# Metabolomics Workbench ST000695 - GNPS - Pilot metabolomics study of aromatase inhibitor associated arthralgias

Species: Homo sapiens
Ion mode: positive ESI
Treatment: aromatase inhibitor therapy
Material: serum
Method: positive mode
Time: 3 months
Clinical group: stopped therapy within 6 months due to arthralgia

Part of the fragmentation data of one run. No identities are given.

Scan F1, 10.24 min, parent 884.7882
{"productMz": [866.8292, 587.5026, 867.7359, 589.5179, 599.5029, 585.4862, 563.5002, 597.4850, 625.5206, 611.5037, 580.8292, 575.5027, 601.5154, 561.4872, 264.2682, 586.5891, 613.5176, 612.8866, 849.7242, 591.5378, 261.2202, 262.2536], "relInt": [100, 90, 85, 66, 58, 38, 37, 31, 19, 18, 14, 13, 13, 13, 11, 11, 8, 8, 7, 6, 6, 5]}

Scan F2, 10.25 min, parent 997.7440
{"productMz": [195.0361, 997.7352, 980.6667, 937.7203, 599.4951, 143.1189, 577.5204, 877.7283, 116.9679, 955.7404, 980.7396], "relInt": [100, 97, 18, 15, 9, 7, 7, 7, 6, 5, 4]}

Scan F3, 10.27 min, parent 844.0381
{"productMz": [544.5486, 535.4691, 537.4930, 546.5555, 563.5081, 509.4552, 523.4753, 549.4926, 521.4518, 551.4947, 546.5804, 572.5649, 591.5479, 250.2517, 826.7653, 575.5111, 563.4925, 549.4642, 535.4973, 509.4855, 184.0751, 825.8505], "relInt": [100, 81, 65, 56, 53, 49, 47, 43, 42, 35, 35, 30, 21, 17, 12, 10, 10, 10, 10, 10, 9, 6]}

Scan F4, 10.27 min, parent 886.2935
{"productMz": [886.2929, 581.8331, 599.5016, 575.5002, 613.8939, 573.4854, 601.5143, 577.5147, 867.8385, 855.7412, 868.8405, 564.5044, 313.2749, 549.4838, 263.2369, 580.8321, 565.5093, 837.7461, 589.5040, 582.8306, 239.2371, 588.5075], "relInt": [100, 56, 34, 34, 30, 29, 26, 24, 22, 18, 9, 8, 6, 6, 6, 6, 5, 5, 5, 5, 4, 4]}

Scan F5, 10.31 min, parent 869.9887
{"productMz": [575.5106, 537.4904, 561.4861, 572.5751, 549.4814, 563.5087, 535.4651, 598.5896, 852.7931, 597.4871, 577.5151, 589.5250, 551.5026, 599.5070, 575.4808, 596.5881, 573.4779, 598.6114, 570.5677, 811.6616, 547.4625, 554.5146], "relInt": [100, 99, 97, 66, 66, 65, 60, 43, 31, 28, 22, 19, 19, 18, 17, 16, 14, 12, 12, 11, 10, 8]}

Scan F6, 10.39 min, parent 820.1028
{"productMz": [547.4731, 549.4744, 523.4646, 577.5280, 521.4445, 575.5099, 802.7932, 802.8173, 520.5233, 520.5378, 548.4745, 547.4910, 523.4849, 521.4623, 547.4553, 546.5642, 575.4656], "relInt": [100, 75, 66, 61, 54, 52, 46, 46, 41, 33, 25, 25, 25, 25, 21, 17, 9]}

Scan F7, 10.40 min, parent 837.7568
{"productMz": [837.7648, 564.5075, 538.4910, 578.5211, 577.5190, 549.4866, 563.5051, 537.4885, 523.4714, 551.5020, 550.4879, 566.5224, 59.0630, 592.5369, 565.5146, 591.5394, 552.5031, 575.5066, 521.4645, 536.4719, 239.2352], "relInt": [100, 14, 12, 11, 9, 9, 7, 6, 5, 5, 4, 3, 3, 2, 2, 1, 1, 1, 1, 1, 1]}

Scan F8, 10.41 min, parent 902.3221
{"productMz": [602.5201, 902.3225, 603.5292, 604.5355, 601.5202, 597.8632, 613.8903, 579.5229, 605.5411, 884.7667, 580.5305, 578.5269, 885.7665, 628.5260, 629.5504, 627.5199], "relInt": [100, 73, 55, 51, 51, 46, 25, 21, 21, 18, 13, 9, 8, 7, 5, 5]}

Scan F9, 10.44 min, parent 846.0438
{"productMz": [546.5698, 551.5037, 537.4774, 573.4895, 828.8146, 828.7405, 575.5010, 547.4696, 577.5380, 600.5884, 252.2622, 549.4899, 574.5900, 548.5624, 574.4835, 572.4879, 548.4656, 549.5129, 574.6002, 566.5918, 550.4745, 828.7669], "relInt": [100, 69, 48, 48, 44, 34, 34, 30, 27, 27, 26, 25, 23, 21, 17, 17, 17, 14, 14, 14, 13, 12]}

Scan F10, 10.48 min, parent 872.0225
{"productMz": [575.5110, 600.6095, 572.5697, 599.4993, 577.5107, 598.5836, 573.4801, 855.7351, 572.5939, 854.7280, 598.5017, 598.6158, 250.2510, 551.5016, 369.3531, 601.4985, 576.5300, 575.4824, 574.4840, 551.5237, 600.5245, 598.4871], "relInt": [100, 99, 92, 89, 88, 56, 37, 30, 27, 24, 23, 23, 20, 17, 16, 15, 15, 15, 15, 15, 10, 10]}

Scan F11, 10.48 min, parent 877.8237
{"productMz": [578.5180, 577.5120, 603.5267, 604.5306, 579.5259, 580.5296, 576.5070, 602.5232, 860.7693, 575.5023, 601.5191, 605.5400, 606.5437], "relInt": [100, 92, 91, 78, 77, 56, 48, 43, 25, 13, 8, 8, 6]}

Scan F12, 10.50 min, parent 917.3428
{"productMz": [612.8851, 917.3442, 613.8925, 611.8816, 614.8969], "relInt": [100, 86, 75, 16, 10]}

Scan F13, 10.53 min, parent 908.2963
{"productMz": [908.2885, 606.8408, 607.8491, 604.8416, 609.8666, 605.8408, 608.8639, 603.8299, 610.8766, 579.5339, 895.7738, 623.4997, 611.8796, 890.8870, 905.8446, 624.5236, 627.5272, 625.4959, 895.7062, 431.0886, 626.5005, 626.5251], "relInt": [100, 22, 18, 18, 16, 16, 14, 14, 12, 11, 8, 8, 8, 7, 5, 5, 4, 4, 3, 3, 3, 3]}

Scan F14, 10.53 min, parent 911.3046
{"productMz": [911.3077, 607.8574, 608.8563, 606.8452, 609.8644, 610.8724, 611.8783, 612.8948, 605.8450, 613.8911, 908.7481], "relInt": [100, 22, 22, 17, 15, 14, 11, 5, 2, 1, 1]}

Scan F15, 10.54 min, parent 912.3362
{"productMz": [608.8599, 607.8516, 609.8669, 610.8724, 894.8605, 611.8770, 591.5316, 612.8809, 625.5195, 264.2696, 613.8937, 614.6227, 895.7683, 613.5223, 606.8537, 632.6318, 909.3710], "relInt": [100, 87, 86, 65, 61, 49, 39, 27, 14, 12, 11, 11, 10, 10, 8, 5, 5]}

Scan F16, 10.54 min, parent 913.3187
{"productMz": [913.3237, 609.8651, 608.8598, 610.8703, 611.8796, 612.8875, 894.8655, 895.8691, 613.8906, 591.5339, 896.7833, 592.5444, 607.8541, 264.2688, 614.6280], "relInt": [100, 28, 24, 22, 14, 8, 7, 6, 4, 3, 2, 2, 2, 2, 2]}

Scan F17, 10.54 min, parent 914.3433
{"productMz": [610.8732, 609.8661, 611.8780, 612.8835, 613.8935, 895.8632, 608.8604, 615.5367, 896.8732, 601.5256, 617.5485], "relInt": [100, 91, 73, 40, 15, 8, 8, 7, 6, 6, 4]}

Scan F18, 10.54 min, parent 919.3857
{"productMz": [614.8950, 613.8917, 615.8969], "relInt": [100, 55, 6]}

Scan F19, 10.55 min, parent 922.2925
{"productMz": [922.3015, 614.8976, 616.9052, 617.8989, 615.8997, 613.8996, 613.8792, 905.3817, 612.8824, 919.3608, 633.8494, 577.5056, 625.5383], "relInt": [100, 6, 4, 3, 3, 3, 1, 1, 1, 1, 1, 1, 1]}

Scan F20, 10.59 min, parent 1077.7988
{"productMz": [1077.8022, 195.0362, 883.7619, 882.7599, 881.7501, 850.7747, 851.8055, 577.5190, 855.7383, 228.1960, 116.9678, 850.8101, 905.7424], "relInt": [100, 70, 55, 10, 5, 5, 5, 5, 4, 4, 3, 3, 3]}

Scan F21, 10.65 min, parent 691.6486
{"productMz": [370.3549, 369.3514], "relInt": [100, 80]}

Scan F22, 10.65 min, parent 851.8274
{"productMz": [578.5207, 552.5053, 577.5176, 551.5027, 550.4914, 580.5370, 549.4871, 606.5539], "relInt": [100, 75, 71, 54, 9, 6, 5, 4]}

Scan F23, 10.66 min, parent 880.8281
{"productMz": [580.5271, 579.5232, 606.5424, 581.5302, 607.5453, 605.5393, 578.5157, 604.5364, 577.5112, 863.7817, 582.5423], "relInt": [100, 80, 63, 60, 43, 42, 40, 16, 10, 6, 5]}

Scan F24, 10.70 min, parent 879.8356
{"productMz": [579.5262, 580.5295, 605.5414, 578.5214, 606.5446, 604.5366, 577.5142, 581.5405, 582.5452, 862.7850, 576.5064, 603.5359], "relInt": [100, 80, 68, 63, 60, 32, 22, 10, 7, 6, 6, 6]}

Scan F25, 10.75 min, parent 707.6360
{"productMz": [59.0627, 369.3524, 287.2694, 184.0709], "relInt": [100, 31, 7, 5]}

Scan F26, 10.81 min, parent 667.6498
{"productMz": [370.3557, 369.3522], "relInt": [100, 75]}

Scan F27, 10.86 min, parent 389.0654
{"productMz": [195.0368, 116.9685, 371.0545, 389.0665, 134.9790], "relInt": [100, 26, 20, 6, 4]}

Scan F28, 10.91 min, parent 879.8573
{"productMz": [606.5526, 578.5215, 580.5364, 579.5327, 577.5177, 605.5493], "relInt": [100, 88, 83, 47, 45, 45]}

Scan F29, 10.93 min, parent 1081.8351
{"productMz": [1081.8259, 195.0354, 887.7424, 867.8235, 866.7968, 116.9679], "relInt": [100, 86, 34, 7, 5, 4]}

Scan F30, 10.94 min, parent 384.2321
{"productMz": [384.2355, 367.2675, 366.2247, 367.2359, 59.0515, 175.1304, 117.0904, 233.1713, 81.0725, 95.0897, 201.0659, 195.0401, 309.2190], "relInt": [100, 16, 3, 2, 2, 1, 1, 1, 1, 1, 1, 1, 1]}

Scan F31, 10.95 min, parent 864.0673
{"productMz": [590.5553, 564.5435, 589.5562, 563.5418, 846.7950, 578.5236, 846.8900, 591.5561, 577.5130, 590.6433, 576.5219, 604.5363, 578.5023], "relInt": [100, 69, 49, 44, 22, 16, 16, 10, 10, 7, 5, 4, 4]}

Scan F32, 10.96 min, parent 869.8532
{"productMz": [581.5411, 582.5443, 580.5375, 579.5344], "relInt": [100, 81, 55, 11]}

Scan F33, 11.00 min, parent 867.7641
{"productMz": [580.5366, 579.5338], "relInt": [100, 64]}

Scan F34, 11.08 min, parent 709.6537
{"productMz": [709.6591, 59.0630, 195.0355, 656.4150, 691.6934, 674.4819, 668.2407, 691.4413, 369.3441, 664.4482, 608.3891, 410.3875, 406.2064], "relInt": [100, 43, 6, 5, 5, 3, 3, 2, 2, 2, 2, 2, 2]}

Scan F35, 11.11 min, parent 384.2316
{"productMz": [384.2371, 367.2706, 59.0510, 309.2068, 349.2599, 175.1268, 367.2321, 367.3403, 81.0761, 309.2303, 327.2119, 175.1373, 237.0862, 366.2388], "relInt": [100, 13, 2, 2, 1, 1, 1, 1, 1, 1, 1, 1, 1, 1]}

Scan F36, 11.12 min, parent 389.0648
{"productMz": [195.0365, 116.9684, 371.0552, 389.0641, 134.9784], "relInt": [100, 25, 19, 6, 4]}

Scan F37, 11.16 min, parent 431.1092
{"productMz": [237.0829, 195.0359, 116.9678, 431.1106], "relInt": [100, 64, 14, 9]}

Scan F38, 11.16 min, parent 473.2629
{"productMz": [237.0831, 195.0350, 473.2635, 279.0939, 59.0628, 116.9676], "relInt": [100, 95, 90, 26, 21, 19]}

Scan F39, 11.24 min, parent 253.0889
{"productMz": [195.0363, 116.9683, 59.0632, 253.0907, 134.9781], "relInt": [100, 66, 39, 11, 5]}

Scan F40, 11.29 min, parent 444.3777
{"productMz": [444.3811, 59.0625, 384.2201, 250.1750, 427.3733, 185.1140, 427.3180, 362.1924, 367.0541, 315.1757, 119.0865, 195.0306, 409.3654, 262.1654, 250.1940, 235.1771, 95.0871], "relInt": [100, 36, 8, 8, 8, 7, 6, 3, 3, 3, 2, 2, 2, 2, 2, 2, 2]}

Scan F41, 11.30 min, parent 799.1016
{"productMz": [411.0455, 217.0177, 605.0738, 799.1030, 587.0624], "relInt": [100, 62, 33, 18, 5]}

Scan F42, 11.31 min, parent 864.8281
{"productMz": [864.8190, 591.5699, 565.5552, 577.5210, 593.5844, 847.8095, 563.5335, 619.5867, 806.5672, 579.5322, 782.5614, 619.6090, 605.5367], "relInt": [100, 79, 60, 20, 13, 12, 12, 6, 6, 5, 4, 4, 4]}

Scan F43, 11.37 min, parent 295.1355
{"productMz": [237.0832, 195.0363, 116.9684, 134.9793], "relInt": [100, 86, 50, 6]}

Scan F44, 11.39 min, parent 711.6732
{"productMz": [711.6771, 59.0631, 694.4489, 676.4374, 694.4945, 217.0152, 675.4575, 406.2103, 369.3464, 651.3307, 195.0395, 369.3613, 693.6728, 670.2189, 640.4325, 327.2391, 195.0482], "relInt": [100, 36, 29, 20, 8, 7, 7, 6, 6, 5, 4, 4, 3, 3, 3, 2, 2]}

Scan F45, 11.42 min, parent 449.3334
{"productMz": [59.0631, 195.0346, 391.0662, 432.2720, 389.1902, 238.9944, 196.0401, 197.0407, 254.9793, 362.2606, 217.0150, 255.1471, 431.3060, 389.0955, 378.2646, 116.9664, 232.9841, 203.1186, 163.0731, 269.0052, 369.2981, 254.0999], "relInt": [100, 80, 23, 22, 18, 16, 15, 14, 12, 11, 11, 9, 9, 9, 9, 8, 7, 6, 6, 5, 5, 5]}

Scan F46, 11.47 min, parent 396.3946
{"productMz": [59.0630, 149.0240, 379.2158, 396.3947, 101.0609, 379.2509, 261.1505, 378.1879, 361.2402, 325.2167, 159.1064, 361.2166, 249.1792, 249.0749, 217.1378, 379.1882, 351.2365, 268.2004], "relInt": [100, 76, 37, 33, 33, 24, 15, 12, 12, 11, 8, 8, 7, 6, 6, 5, 4, 4]}

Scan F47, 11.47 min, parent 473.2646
{"productMz": [473.2642, 237.0835, 195.0358, 59.0630, 116.9683, 279.0936, 134.9773], "relInt": [100, 50, 47, 15, 11, 9, 2]}

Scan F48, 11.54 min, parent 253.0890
{"productMz": [195.0359, 116.9681, 59.0629, 253.0897, 134.9783], "relInt": [100, 68, 43, 11, 5]}

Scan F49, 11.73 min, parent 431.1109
{"productMz": [237.0828, 195.0357, 116.9678, 431.1117], "relInt": [100, 63, 14, 9]}

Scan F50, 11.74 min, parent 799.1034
{"productMz": [411.0466, 217.0176, 605.0764, 799.1023], "relInt": [100, 59, 30, 17]}

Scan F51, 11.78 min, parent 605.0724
{"productMz": [217.0177, 411.0462, 605.0717], "relInt": [100, 95, 11]}

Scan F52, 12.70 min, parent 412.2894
{"productMz": [217.0178, 218.0214, 395.2641, 293.0026, 232.9835, 195.0363, 310.9776, 352.0406, 87.0454, 371.1617, 196.0397, 175.1311, 250.9942, 59.0523], "relInt": [100, 98, 34, 15, 13, 12, 10, 8, 6, 6, 6, 5, 4, 4]}

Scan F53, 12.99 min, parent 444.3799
{"productMz": [444.3780, 59.0627, 250.1769, 427.3842, 427.2971, 362.1926, 427.3148, 185.1178, 406.2103, 315.1815, 384.2161, 384.3291, 409.3716, 195.0319, 129.0585, 217.0199, 315.2507, 175.1332, 427.3987, 427.2479, 409.2738, 391.1209], "relInt": [100, 67, 34, 31, 16, 14, 13, 12, 12, 10, 9, 9, 8, 8, 7, 6, 6, 5, 4, 4, 4, 4]}

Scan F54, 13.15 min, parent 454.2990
{"productMz": [454.3003, 260.0687, 259.0644, 413.2672, 217.0179, 101.0599, 218.0186, 394.1570, 394.0172, 333.9655, 195.0340, 437.4299, 149.0228, 394.1206, 159.1044, 419.3950, 275.1822, 259.1170, 260.1693, 419.3170, 394.2665, 409.2849], "relInt": [100, 73, 41, 30, 29, 18, 12, 11, 10, 8, 6, 6, 6, 5, 5, 5, 5, 5, 4, 4, 4, 4]}

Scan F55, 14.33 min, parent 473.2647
{"productMz": [473.2640, 237.0825, 195.0353, 59.0629, 279.0931, 116.9679, 388.2079, 134.9784, 412.9640], "relInt": [100, 26, 25, 20, 5, 5, 1, 1, 1]}

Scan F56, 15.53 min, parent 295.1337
{"productMz": [237.0831, 195.0359, 116.9680, 134.9783, 295.1364], "relInt": [100, 88, 48, 6, 4]}

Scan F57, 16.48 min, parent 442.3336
{"productMz": [442.3336, 425.3095, 382.1919, 175.1315, 59.0528, 117.0928, 384.2305, 357.1448, 233.1712, 360.1632], "relInt": [100, 83, 12, 12, 12, 11, 8, 7, 5, 4]}

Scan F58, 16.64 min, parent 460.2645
{"productMz": [400.2011, 460.2700, 415.2085, 363.3116, 266.1708, 119.0846, 380.3304, 135.0809, 224.0942, 443.2790], "relInt": [100, 77, 22, 15, 15, 13, 9, 5, 5, 5]}

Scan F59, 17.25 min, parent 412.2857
{"productMz": [218.0219, 217.0181, 395.2640, 232.9832, 293.0037, 352.0401, 310.9767, 195.0358, 87.0451, 250.9925, 371.1641], "relInt": [100, 99, 30, 19, 17, 11, 10, 8, 6, 5, 5]}

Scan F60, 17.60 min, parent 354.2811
{"productMz": [354.2824, 337.2252, 312.9735, 103.0758, 175.1341, 59.0517, 87.0462, 294.0039, 336.1783, 309.2246, 319.2611, 117.0913, 337.3121, 232.9800, 294.0568, 319.2115, 293.0018, 276.9327, 167.8475, 337.2693, 210.8710, 312.0155], "relInt": [100, 62, 33, 33, 21, 21, 13, 13, 12, 11, 11, 8, 8, 8, 7, 7, 5, 5, 4, 4, 4, 4]}

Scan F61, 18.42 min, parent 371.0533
{"productMz": [371.0585, 195.0356, 310.9780, 116.9683, 59.0632, 293.0114, 232.9844, 353.3046, 268.9498, 222.9852, 129.0559, 326.2853, 311.0069, 237.0963, 134.9792], "relInt": [100, 67, 40, 25, 18, 16, 15, 9, 8, 7, 5, 5, 4, 4, 3]}

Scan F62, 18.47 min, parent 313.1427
{"productMz": [149.0244, 91.0552, 313.1396, 205.0865, 252.9314, 118.0880, 167.8467, 119.0907, 65.0418, 59.0640, 194.8797, 192.9086, 239.0774, 129.0864, 121.0427, 205.1007], "relInt": [100, 93, 30, 26, 14, 12, 11, 11, 10, 8, 7, 5, 4, 4, 4, 4]}

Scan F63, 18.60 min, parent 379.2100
{"productMz": [214.9540, 362.2547, 256.9671, 326.2334, 149.0233, 251.1998, 258.9628, 258.9486, 276.9566, 308.2193, 298.9547, 154.9310, 344.2420, 216.9456, 319.0024, 172.9445, 257.9684, 275.0145, 257.0007, 196.9439, 274.9680, 195.0262], "relInt": [100, 68, 43, 42, 30, 26, 25, 20, 19, 15, 15, 15, 14, 13, 11, 11, 11, 10, 10, 8, 7, 7]}
